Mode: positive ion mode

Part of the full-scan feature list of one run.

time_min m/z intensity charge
5.05 111.979 3.7e1 -
5.07 182.189 9.4e1 -
5.10 612.098 4.9e1 -
5.11 559.187 5.7e1 -
5.12 335.055 4.8e1 -
5.12 207.136 4.3e1 -
5.18 141.959 8.6e1 -
5.18 237.112 5.9e1 -
5.18 182.974 4.8e1 -
5.18 343.108 3.2e1 -
5.18 534.155 3.2e1 -
5.20 222.095 5.0e1 -
5.20 188.109 4.2e1 -
5.21 112.016 3.9e1 -
5.21 400.132 3.8e1 -
5.31 111.980 3.5e1 -
5.32 237.110 6.8e1 1
5.33 102.012 5.3e1 -
5.38 839.300 5.1e1 1
5.39 502.152 8.6e1 -
5.40 154.987 4.1e1 -
5.40 592.158 8.8e1 -
5.40 593.158 5.7e1 -
5.40 143.039 3.2e1 -
5.41 102.017 6.2e1 -
5.41 1203.351 3.2e1 -
5.42 207.064 6.5e1 -
5.42 615.149 3.0e1 -
5.51 610.195 6.6e1 -
5.52 610.183 5.4e1 -
5.56 143.039 2.9e1 -
5.62 169.979 3.2e1 -
5.67 143.037 3.0e1 -
5.71 207.155 3.5e1 -
5.72 592.160 7.8e1 1
5.72 203.130 2.9e1 -
5.72 207.065 7.7e1 -
5.72 441.036 3.1e1 -
5.74 207.061 7.8e1 -
5.74 687.103 3.0e1 -
5.75 351.102 5.5e1 -
5.75 154.989 4.1e1 -
5.75 143.040 3.5e1 -
5.76 309.221 4.2e1 -
5.76 617.124 3.4e1 -
5.77 646.077 4.1e1 -
5.78 102.016 5.6e1 -
5.82 665.257 4.4e1 -
5.82 111.984 4.0e1 -
5.86 159.967 3.6e1 -
5.89 516.057 3.7e1 -
5.89 237.112 8.6e1 -
5.89 422.115 8.0e1 1
5.89 218.102 7.8e1 -
5.89 434.063 5.5e1 -
5.89 536.026 3.9e1 -
5.89 502.063 3.3e1 -
5.90 138.127 1.1e2 -
5.90 714.265 5.9e1 -
5.91 202.122 1.2e2 -
5.91 252.106 1.0e2 1
5.91 414.152 9.3e1 -
5.91 714.252 5.2e1 -
5.91 400.154 4.4e1 -
5.91 548.018 3.9e1 -
5.92 548.029 3.7e1 -
5.92 467.061 3.5e1 -
5.92 453.060 3.1e1 -
5.96 369.108 9.6e1 -
5.97 853.315 3.0e1 -
5.98 355.112 3.3e1 -
6.04 182.975 3.5e1 -
6.05 575.158 3.6e1 -
6.07 186.956 1.0e2 -
6.09 141.959 7.3e1 -
6.10 111.983 4.2e1 -
6.11 143.038 3.8e1 -
6.11 182.978 3.4e1 -
6.12 128.951 8.1e1 -
6.12 169.978 3.5e1 -
6.16 141.957 6.9e1 -
6.16 207.064 3.3e1 -
6.16 159.966 3.0e1 -
6.17 823.304 8.2e1 1
6.17 575.159 7.0e1 1
6.25 824.317 3.0e1 -
6.26 575.159 6.8e1 -
6.27 102.013 5.5e1 -
6.28 154.990 5.0e1 -
6.29 182.978 3.7e1 -
6.33 597.105 3.1e1 -
6.34 525.178 9.4e1 -
6.35 191.140 3.6e1 -
6.38 342.258 3.2e1 -
6.40 679.278 1.1e2 1
6.42 159.967 3.2e1 -
6.52 649.264 7.1e1 1
6.54 111.981 3.8e1 -
6.59 182.979 3.3e1 -
6.60 154.989 4.9e1 -
